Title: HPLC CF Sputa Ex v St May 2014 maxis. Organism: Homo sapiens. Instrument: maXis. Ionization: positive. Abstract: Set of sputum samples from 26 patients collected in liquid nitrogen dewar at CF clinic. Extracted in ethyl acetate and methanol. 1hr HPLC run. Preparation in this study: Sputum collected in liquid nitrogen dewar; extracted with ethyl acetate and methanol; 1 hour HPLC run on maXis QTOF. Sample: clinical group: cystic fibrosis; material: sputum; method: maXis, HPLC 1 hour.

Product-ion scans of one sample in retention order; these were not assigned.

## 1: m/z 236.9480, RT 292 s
strong (>30%): 115.9667 128.9868 129.9919 131.0039 146.9743 149.0127 150.9632 156.9990 164.9837 177.0082 178.9656 180.9461 186.9308 198.9248 213.9249 216.9435 234.9466 235.1724

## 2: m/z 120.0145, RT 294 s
strong (>30%): 78.0963 93.0436 97.9635 98.9856 100.1164 103.0584 107.0714 116.9328 117.9277 118.0983 118.1243 120.0141
medium (5-30%): 100.9418 105.0788 116.8784

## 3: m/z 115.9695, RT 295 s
strong (>30%): 95.0141 97.9398 98.9578 103.0483 110.9702 113.0557 114.0898

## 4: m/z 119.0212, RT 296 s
strong (>30%): 57.0006 65.9921 93.0762 100.1104 100.9377 103.0584 110.9702 116.9310

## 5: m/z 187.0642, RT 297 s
strong (>30%): 98.9556 98.9847 99.9663 106.9615 110.9744 112.9986 115.9697 116.9294 116.9579 122.9536 123.9551 128.9637 134.9763 138.9516 141.9672 150.9573 156.9633 173.9253

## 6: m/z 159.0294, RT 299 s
strong (>30%): 100.9899 110.9756
medium (5-30%): 98.9776 105.0644 107.0528 110.0734 111.0603 112.9923 114.9623 128.9849 129.0142 129.9894 130.0642 130.9985 134.9763 141.0612 146.9981 150.0490

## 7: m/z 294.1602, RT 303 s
strong (>30%): 212.1281 230.1393
medium (5-30%): 112.0382 114.9999 127.0395 128.1050 133.0116 138.0547 144.0664 156.0659 159.0272 161.0691 166.1253 168.1001 170.1185 210.1165 231.1429 258.1364

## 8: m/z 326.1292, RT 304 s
strong (>30%): 102.9759 106.9646 116.9639 124.0382 135.0328 136.0724 147.0406 147.1124 153.1119 161.9608 165.0580 174.9789 176.0642 187.9944 189.0820 213.0426 257.0092 314.1800

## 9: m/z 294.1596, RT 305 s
strong (>30%): 161.0680 212.1277 230.1389
medium (5-30%): 128.1085 131.0044 132.1033 138.0610 139.0261 140.1075 143.0577 156.0655 159.0294 168.1007 186.1173 194.1183 204.0355 213.1358 231.1403

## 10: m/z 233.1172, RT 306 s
strong (>30%): 116.9325 120.9546 121.9916 124.9922 137.0451 138.1248 138.9691 140.9624 144.0600 144.9606 146.9739 159.0813 168.9273 176.9591 180.8935 182.1714 186.9989 219.1250

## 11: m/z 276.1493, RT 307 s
strong (>30%): 132.1015
medium (5-30%): 115.9606 118.1527 129.0618 129.1005 131.0010 146.0720 146.9577 159.9530 160.1115 165.8995 174.9608 185.9673 197.0109 208.9618 216.1305 216.9474 234.9606

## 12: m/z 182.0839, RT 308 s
strong (>30%): 111.9405 116.9327 117.0581 119.0466 120.0540 120.9508 121.9566 122.9486 123.0482 124.0450 124.9902 134.9419 135.0692 136.0787 138.9631 139.9516 140.9565 156.9695
